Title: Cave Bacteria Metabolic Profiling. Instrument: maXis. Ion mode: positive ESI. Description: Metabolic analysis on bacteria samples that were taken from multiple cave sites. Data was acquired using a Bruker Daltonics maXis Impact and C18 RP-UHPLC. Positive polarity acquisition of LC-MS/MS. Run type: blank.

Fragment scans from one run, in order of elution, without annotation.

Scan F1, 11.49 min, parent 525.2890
76.047 4
122.979 6
133.988 5
171.001 4
172.008 4
184.889 16
186.117 5
190.904 5
205.997 5
211.141 5
213.101 5
221.032 4
229.866 4
254.850 7
269.944 4
288.783 6
292.854 4
319.793 5
325.241 7
325.847 5
369.143 6
385.288 4
396.980 5
412.229 7
438.984 4
439.847 4
440.130 7
444.474 8
449.740 6
461.066 5
478.296 6
480.687 4
483.752 5
486.238 7
520.788 4
525.288 100

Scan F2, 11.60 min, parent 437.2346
130.091 7
133.083 8
148.990 8
156.065 7
184.889 15
185.049 7
185.886 10
188.003 8
189.021 8
192.067 11
196.915 7
205.148 8
212.099 8
219.030 9
240.085 8
270.810 8
271.052 7
273.923 7
281.809 8
283.052 8
284.797 8
287.709 7
294.789 7
296.779 8
301.154 7
343.250 7
347.850 8
349.138 7
356.441 8
389.180 7
392.071 7
411.152 8
423.328 7
434.215 9
435.227 7
437.236 100

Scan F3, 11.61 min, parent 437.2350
120.988 9
130.085 10
145.057 10
167.031 7
170.923 9
172.098 8
174.113 8
174.990 10
180.930 7
184.058 8
184.887 9
211.159 10
227.111 7
229.938 8
235.036 7
239.098 7
252.139 9
258.017 7
266.954 7
268.877 9
289.141 8
290.152 7
293.875 8
299.181 8
305.812 9
311.167 8
311.806 9
330.821 7
353.150 8
354.967 9
363.732 7
363.831 8
374.775 8
391.284 7
427.658 8
437.234 100

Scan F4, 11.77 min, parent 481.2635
102.055 7
142.065 7
166.085 7
172.095 13
173.995 7
177.966 8
184.072 10
186.133 8
191.071 7
199.990 7
212.087 7
213.011 7
226.070 10
236.896 9
240.074 8
240.859 9
244.846 8
252.115 7
254.093 16
278.887 12
286.931 7
287.150 8
293.150 7
294.179 7
296.125 8
298.937 7
299.126 7
323.179 9
333.411 10
365.022 7
377.168 7
388.843 9
408.821 8
463.215 9
479.280 10
481.263 100

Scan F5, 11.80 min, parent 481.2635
136.882 8
148.981 10
169.015 9
172.097 13
172.123 7
173.100 7
184.888 9
189.002 6
210.071 9
214.899 9
218.980 7
225.010 7
230.014 6
230.953 7
243.120 9
249.848 7
250.902 7
251.129 8
254.106 7
264.132 7
270.055 7
272.835 8
279.053 7
287.069 7
308.963 7
318.916 8
332.892 7
333.081 7
341.143 7
363.869 9
405.180 8
420.308 8
440.247 7
461.169 6
479.263 8
481.263 100

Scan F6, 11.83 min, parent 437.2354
124.000 10
138.934 8
146.105 9
155.014 9
158.086 16
159.004 9
172.098 10
181.144 9
182.103 8
187.034 10
197.038 8
228.930 8
238.057 9
253.114 11
276.780 8
285.791 9
289.067 9
295.811 9
307.912 10
309.162 9
315.164 12
315.746 9
329.059 10
329.781 10
330.149 11
332.834 8
336.963 8
337.007 11
351.795 8
366.806 8
367.838 8
382.441 9
389.125 10
390.786 9
392.202 9
437.234 100

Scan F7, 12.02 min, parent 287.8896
107.047 13
126.993 13
127.864 14
128.872 26
128.938 13
130.105 13
135.928 13
141.992 11
144.866 16
153.070 12
156.866 18
162.878 21
164.895 15
172.863 61
179.882 18
180.889 29
188.986 20
190.873 90
197.892 15
200.868 15
201.861 13
204.860 18
206.882 16
208.885 41
208.920 12
218.873 11
219.972 15
220.908 12
224.898 16
225.912 13
226.895 100
227.897 13
229.818 11
232.854 17
246.867 13
250.833 13

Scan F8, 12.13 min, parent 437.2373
101.076 9
109.969 9
110.073 9
126.000 11
141.067 9
170.998 14
174.901 9
189.046 9
190.015 9
190.878 16
204.008 10
208.883 9
214.913 10
220.108 14
225.061 9
228.945 9
246.835 9
250.927 10
255.139 14
261.940 12
266.169 9
267.263 9
273.996 9
286.844 9
315.796 9
318.796 11
328.219 9
329.182 10
343.419 10
357.245 14
370.799 9
383.184 10
387.887 9
394.188 9
418.080 10
437.236 100

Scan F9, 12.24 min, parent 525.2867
112.993 11
128.892 11
130.166 14
132.082 11
158.927 16
162.902 13
174.902 22
186.920 14
213.094 12
214.916 25
218.921 11
232.065 13
232.925 37
233.093 11
248.900 14
250.940 34
251.118 11
269.959 12
276.164 11
294.949 11
315.188 12
337.660 13
347.079 20
352.858 17
390.694 11
395.281 13
413.047 13
418.788 17
423.123 11
427.214 15
445.789 13
448.223 11
454.282 18
459.136 12
491.943 11
525.287 100

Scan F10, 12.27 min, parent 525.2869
101.074 10
129.105 12
140.918 12
167.093 19
171.034 11
186.887 12
188.109 12
200.073 11
205.145 11
213.101 11
214.915 28
230.893 15
250.934 14
254.926 11
259.017 12
263.022 10
270.100 11
310.897 11
315.178 11
316.845 10
367.872 12
408.869 16
419.716 12
420.327 13
425.228 11
425.798 11
427.288 12
440.288 11
441.519 11
452.277 13
453.834 11
454.448 11
459.135 11
504.732 15
518.196 12
525.287 100

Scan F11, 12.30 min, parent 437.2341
110.072 21
112.081 11
116.037 11
120.082 21
124.949 11
137.070 11
171.065 10
186.918 10
214.917 16
217.972 13
226.988 10
228.100 10
229.119 11
232.927 24
249.032 10
250.936 17
258.873 10
258.931 10
306.674 10
312.175 10
320.887 11
322.108 11
334.014 14
341.209 10
345.821 11
354.181 10
361.899 10
369.368 10
369.433 11
372.757 10
374.809 11
375.337 12
381.221 14
405.836 10
416.274 11
437.233 100

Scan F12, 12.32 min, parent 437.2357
120.080 16
129.102 25
131.988 16
153.979 15
156.891 20
158.081 21
160.923 19
166.056 17
174.898 17
176.104 17
186.084 15
186.928 15
202.896 16
210.873 16
214.917 33
230.886 33
232.929 32
238.891 22
263.077 17
274.148 16
286.033 16
287.110 15
295.182 15
307.797 18
317.834 15
327.843 17
347.802 20
349.346 16
363.190 16
371.837 17
373.318 16
377.292 17
388.812 16
408.323 16
417.736 16
437.236 100

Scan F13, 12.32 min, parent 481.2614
129.100 11
156.888 14
158.100 11
158.925 30
172.144 12
186.922 17
202.897 13
202.998 12
214.919 34
214.954 13
223.101 12
229.132 13
229.151 13
229.933 13
230.893 18
231.125 14
232.928 15
248.899 18
250.944 13
266.912 12
289.124 12
293.852 11
300.816 12
331.215 15
337.074 16
337.853 12
348.993 11
367.133 14
377.763 11
379.430 13
380.828 13
402.799 11
433.403 13
441.219 14
479.228 11
481.261 100

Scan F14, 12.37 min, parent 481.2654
87.939 12
120.082 14
129.105 18
136.074 12
140.085 13
158.929 15
162.072 11
173.104 11
174.898 17
187.115 11
188.923 11
191.919 10
192.911 13
220.120 11
230.888 14
231.010 10
245.858 9
248.898 13
249.905 11
262.887 10
314.286 10
315.062 15
342.356 10
362.676 10
363.676 12
394.066 10
409.815 10
413.388 10
437.303 11
441.124 11
453.742 11
458.794 11
459.033 11
461.690 10
469.738 11
481.266 100

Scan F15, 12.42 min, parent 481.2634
101.074 11
110.071 9
127.087 9
140.989 9
141.103 9
156.890 20
167.055 10
172.095 13
206.886 9
214.913 9
230.892 13
235.117 10
263.942 10
268.916 10
286.894 9
298.862 9
307.183 10
315.067 15
316.871 10
319.111 9
335.895 10
336.657 10
346.318 11
349.358 9
355.813 9
357.797 9
361.288 9
364.734 12
384.419 9
393.711 10
400.719 10
414.877 9
415.399 9
427.258 10
475.242 11
481.262 100

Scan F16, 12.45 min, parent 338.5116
110.072 100
110.100 18
111.077 14
116.964 16
120.080 18
122.070 15
129.102 31
130.083 15
140.933 14
147.112 20
156.102 15
157.009 15
160.882 14
160.963 14
166.093 14
176.119 18
181.133 24
199.223 17
203.126 17
211.134 22
221.144 14
226.154 25
227.012 17
227.099 19
244.167 18
248.153 16
249.131 16
260.094 14
271.074 38
287.072 19
295.093 14
296.156 18
296.866 16
299.090 19
303.125 23
307.246 16

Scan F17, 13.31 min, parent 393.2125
98.006 10
98.022 11
100.000 11
110.065 11
120.080 12
129.123 10
154.003 10
160.965 12
165.079 10
179.018 11
185.973 10
209.032 12
211.020 13
216.098 11
231.119 11
239.027 12
244.169 16
286.278 10
289.983 10
300.103 10
305.732 10
306.372 11
307.132 18
309.148 14
311.068 14
311.162 13
327.159 35
329.084 10
329.175 21
331.127 10
339.119 10
347.186 19
348.195 14
365.198 10
370.210 15
393.209 100

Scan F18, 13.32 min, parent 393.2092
110.071 4
134.064 4
174.105 4
174.129 4
175.006 4
181.098 4
187.001 4
193.889 4
195.106 6
206.117 4
211.037 4
215.111 4
221.094 4
223.025 4
229.066 5
236.107 4
241.090 7
246.163 5
259.119 5
275.695 4
285.089 7
294.922 4
299.968 4
303.196 4
307.134 4
310.159 5
311.068 5
311.165 10
313.165 4
327.167 4
329.176 8
350.145 5
351.127 5
365.197 6
383.985 4
393.209 100

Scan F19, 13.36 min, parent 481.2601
98.061 8
113.035 8
113.069 8
143.124 7
158.989 7
172.098 21
174.895 9
190.972 7
197.130 12
202.913 8
223.162 8
243.045 8
243.092 7
248.082 7
261.933 7
270.185 8
272.136 7
277.103 9
277.146 7
277.948 7
285.169 7
288.056 7
308.822 9
313.197 7
315.070 11
317.235 8
320.796 8
339.202 8
345.086 7
362.834 7
381.310 7
414.985 9
434.066 9
437.967 9
438.492 8
481.262 100

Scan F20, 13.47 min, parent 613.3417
100.071 6
112.116 7
129.103 7
159.082 7
183.144 7
185.095 7
208.975 7
211.144 12
217.089 7
231.131 6
261.030 7
270.192 7
291.077 7
291.155 7
304.055 6
372.957 6
404.736 7
405.304 6
412.269 7
422.715 7
427.687 7
436.991 8
440.084 7
450.001 10
452.311 7
460.754 7
478.225 6
491.970 7
503.385 7
510.474 7
511.231 7
525.220 7
537.620 6
591.264 6
595.253 10
613.344 100

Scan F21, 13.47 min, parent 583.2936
76.941 11
100.067 10
130.089 11
158.085 13
167.118 12
176.054 10
188.063 10
197.102 10
205.116 11
221.144 11
226.165 11
229.086 10
231.116 10
232.923 10
235.124 10
235.878 11
252.156 13
260.982 10
283.192 10
314.175 11
315.178 10
346.132 11
354.413 11
362.391 13
363.179 10
363.687 13
369.846 12
385.807 10
459.859 10
470.444 10
510.869 10
525.294 13
533.535 10
541.734 12
544.273 11
583.292 100

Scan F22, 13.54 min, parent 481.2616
108.132 8
112.084 8
129.105 19
137.115 7
147.111 8
172.099 12
175.119 8
202.117 7
203.109 8
211.143 7
226.150 8
233.108 8
239.178 7
259.136 8
266.960 9
268.112 7
272.175 9
282.116 7
284.086 7
289.195 8
294.165 7
319.996 10
321.890 7
330.033 8
331.216 10
336.219 8
350.804 7
367.229 7
368.391 10
373.356 8
380.411 8
389.137 7
438.155 7
450.761 10
453.191 8
481.262 100

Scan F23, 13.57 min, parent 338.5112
109.076 11
110.073 100
111.077 15
120.081 19
122.094 17
129.103 45
130.086 19
139.035 11
139.097 16
147.114 16
154.062 11
155.092 11
161.105 13
167.082 11
167.117 16
181.136 11
195.092 12
197.132 11
203.128 19
209.004 17
217.131 23
221.032 13
221.934 11
226.135 12
226.172 13
233.983 12
234.056 11
244.163 44
245.149 12
253.063 17
269.049 29
271.074 46
294.061 11
300.802 16
317.095 13
330.831 12

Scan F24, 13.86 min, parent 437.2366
110.070 11
116.067 8
129.098 8
130.084 16
144.989 10
154.900 9
187.115 8
188.076 9
198.043 9
206.148 9
207.034 9
221.919 8
234.147 10
239.977 9
248.943 9
278.074 12
299.057 12
302.954 10
313.859 10
315.195 11
328.100 8
344.185 9
349.401 10
359.253 10
363.186 9
364.206 8
387.213 9
391.052 9
391.229 9
396.721 10
401.837 8
403.804 9
408.748 10
418.723 9
425.654 9
437.235 100

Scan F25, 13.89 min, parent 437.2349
114.086 8
129.101 8
130.048 8
167.077 14
172.101 9
176.981 8
185.095 8
186.116 8
203.026 9
217.066 8
219.083 8
226.096 8
227.144 10
236.982 9
240.884 8
242.088 13
252.055 9
263.048 10
266.123 9
271.120 9
274.970 9
277.085 8
280.166 10
285.021 8
301.033 10
315.066 8
332.979 8
335.178 9
339.247 8
348.681 10
361.072 9
382.689 8
388.223 8
397.137 9
435.521 11
437.235 100

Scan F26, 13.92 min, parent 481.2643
121.058 8
123.092 7
130.082 8
158.092 9
159.082 7
165.057 7
172.097 10
186.112 10
187.151 9
193.005 8
199.103 7
209.136 8
212.087 7
241.094 8
247.160 8
248.904 7
255.088 8
262.105 9
263.913 8
271.095 8
281.072 7
282.000 8
289.075 9
289.906 7
297.046 8
301.220 7
307.110 8
310.155 8
329.369 7
352.250 7
357.199 7
357.997 7
380.372 8
385.175 7
430.504 8
481.263 100

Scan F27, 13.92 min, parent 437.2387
55.940 10
129.098 10
136.073 12
143.005 10
167.080 10
170.996 11
172.100 10
173.011 10
175.114 10
183.119 10
188.134 12
194.097 11
195.043 10
201.023 11
226.070 11
235.131 11
237.114 12
246.969 12
256.885 11
257.070 11
265.977 11
285.136 11
292.939 10
302.139 10
304.246 12
313.019 13
328.227 10
334.912 10
344.149 11
345.186 12
347.186 11
354.867 11
383.165 11
424.250 11
435.153 10
437.237 100

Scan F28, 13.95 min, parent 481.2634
110.077 9
115.084 9
116.078 13
129.100 11
139.077 12
153.949 12
155.076 10
159.120 9
162.024 9
167.116 12
172.099 10
197.175 12
211.084 10
212.128 11
217.125 11
220.052 9
229.153 9
238.155 13
293.913 10
306.108 15
306.212 9
314.173 12
351.121 11
358.128 11
370.987 9
389.781 10
391.706 10
394.271 10
402.320 9
405.104 9
412.919 9
425.832 9
435.223 10
456.799 9
465.765 9
481.263 100

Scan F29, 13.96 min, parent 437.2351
112.084 10
130.085 10
155.078 9
159.097 9
170.058 8
171.110 9
181.043 10
185.096 9
186.994 9
193.998 9
197.125 9
211.146 12
225.870 8
226.848 8
232.875 10
236.912 11
245.073 9
247.078 10
251.135 11
255.174 10
257.115 10
267.110 9
280.962 9
289.922 9
299.143 9
305.169 8
307.142 9
315.944 8
329.088 8
359.314 11
365.156 9
377.192 9
417.090 9
432.999 11
435.082 11
437.236 100

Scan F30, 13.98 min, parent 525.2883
110.073 8
115.088 8
155.021 8
164.936 8
172.098 22
177.100 8
186.070 8
197.130 8
202.081 9
204.053 8
204.111 10
212.153 10
235.067 8
268.085 9
271.923 9
272.894 9
285.088 9
287.046 9
299.053 10
323.199 8
335.170 11
343.146 10
348.993 9
368.044 8
384.975 8
400.981 8
402.244 8
430.676 11
440.934 9
447.344 9
458.316 8
467.022 9
484.065 9
507.746 9
523.282 8
525.288 100

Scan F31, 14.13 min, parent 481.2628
100.954 5
126.105 7
130.088 5
131.084 6
143.167 5
145.985 6
148.990 5
172.095 22
186.110 6
196.027 6
197.122 6
198.963 6
212.086 6
216.914 6
235.168 6
237.150 5
241.091 6
254.098 9
258.951 7
259.127 6
262.037 6
268.114 6
270.098 5
273.075 6
275.159 5
293.191 8
300.148 7
306.035 6
340.091 5
345.238 6
399.006 5
412.209 6
435.248 5
438.231 5
438.805 6
481.264 100

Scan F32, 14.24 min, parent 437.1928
45.051 20
99.061 12
121.086 13
130.089 13
154.930 12
171.110 14
172.094 17
184.212 13
206.025 13
212.084 13
213.104 14
213.923 14
213.999 14
218.915 14
222.998 13
241.115 13
247.016 15
250.118 13
252.084 14
287.150 14
297.145 22
303.121 12
323.279 13
331.128 13
334.246 13
338.318 13
339.800 13
343.198 13
349.236 12
350.104 15
352.168 13
419.146 13
422.167 13
435.284 14
435.318 16
437.192 100

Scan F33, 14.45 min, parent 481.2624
104.104 8
121.097 8
145.006 8
154.050 7
158.959 9
161.101 9
165.090 10
172.099 10
196.013 7
205.045 9
209.099 7
221.014 8
226.916 8
226.949 7
228.017 8
242.157 7
248.994 8
254.098 18
255.103 8
261.905 8
265.141 9
267.155 7
272.149 8
296.019 10
310.141 7
339.152 9
345.168 9
347.261 7
352.142 8
377.172 7
400.791 8
407.825 9
418.289 7
422.364 9
437.177 7
481.262 100

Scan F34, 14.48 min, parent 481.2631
113.128 7
139.040 6
167.119 5
180.076 6
186.109 8
195.068 5
195.101 7
200.221 5
202.036 6
214.110 6
219.059 6
223.020 8
233.075 6
241.038 6
248.123 7
249.129 6
252.122 9
254.098 6
265.206 7
269.200 6
277.210 6
287.150 6
299.002 8
318.245 8
321.202 6
344.013 6
365.178 6
381.198 6
389.270 6
407.480 6
407.858 6
411.249 6
425.823 6
433.247 7
479.255 12
481.263 100

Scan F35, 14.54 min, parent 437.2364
151.116 6
151.153 6
168.040 6
172.091 6
174.068 7
184.890 7
186.111 10
187.897 8
191.181 6
213.101 7
214.124 6
218.078 7
219.077 5
224.110 5
235.061 6
240.890 6
246.098 5
246.145 8
249.160 7
257.114 5
269.076 6
287.797 6
291.719 8
299.263 6
304.149 6
305.103 8
312.920 5
329.264 6
346.014 8
350.841 6
351.985 7
355.218 6
357.147 6
375.318 6
397.296 7
437.236 100

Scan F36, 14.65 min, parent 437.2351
109.103 8
121.097 7
135.044 10
136.078 7
141.954 7
163.113 7
165.015 10
168.004 7
172.094 7
184.891 14
189.005 8
215.143 7
217.069 8
219.168 12
224.050 7
249.104 7
252.873 6
263.077 8
267.187 9
268.108 6
272.103 7
276.112 9
279.099 7
297.090 8
302.166 6
319.139 7
329.293 6
353.276 8
375.456 11
377.226 9
378.269 9
385.377 7
435.215 7
435.268 16
435.310 7
437.238 100

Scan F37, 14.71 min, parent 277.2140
90.928 5
121.099 7
122.046 8
130.069 9
147.092 6
149.023 100
150.033 7
157.105 8
165.915 6
172.093 13
173.133 7
180.075 5
181.088 9
184.118 7
189.128 7
190.094 8
192.097 5
197.108 9
201.043 8
201.130 10
201.161 12
202.110 8
216.025 6
219.059 7
221.159 5
222.005 6
230.207 9
231.896 6
238.883 6
275.198 9
277.216 7

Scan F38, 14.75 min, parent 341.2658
67.961 11
106.078 11
109.100 8
123.118 9
135.115 8
137.133 7
141.131 7
145.100 9
147.120 10
152.063 11
162.908 8
163.002 8
163.144 8
174.993 8
175.153 8
196.202 7
203.066 7
219.209 8
221.185 8
221.212 8
222.174 9
241.217 11
242.160 7
248.088 8
279.179 7
281.229 7
283.145 7
291.345 8
294.250 7
296.214 7
298.143 9
298.280 7
298.315 7
301.140 9
338.965 13
341.266 100

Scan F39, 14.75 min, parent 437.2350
109.051 7
139.077 6
155.016 9
160.086 6
165.184 6
178.919 7
184.892 9
186.114 15
189.081 9
195.145 9
207.145 7
208.134 6
211.176 7
211.994 6
230.125 6
239.888 7
245.191 7
254.234 11
273.065 7
278.134 12
285.189 6
291.271 6
297.948 7
304.121 6
317.249 7
333.178 6
348.165 7
389.264 11
391.367 6
393.363 6
401.375 6
412.737 6
434.368 6
435.211 8
435.276 7
437.237 100

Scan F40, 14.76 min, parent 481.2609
121.062 8
127.129 6
145.112 8
150.021 6
158.079 6
164.932 5
167.142 6
172.097 5
175.949 7
181.950 6
184.887 7
203.018 6
207.956 7
220.055 6
235.015 5
285.814 6
292.113 8
300.161 5
315.114 8
336.904 6
341.271 7
343.220 10
344.223 5
361.049 5
362.172 6
365.208 6
377.910 7
390.251 5
433.325 6
450.140 6
461.446 6
473.466 7
478.180 7
479.245 7
479.440 7
481.262 100
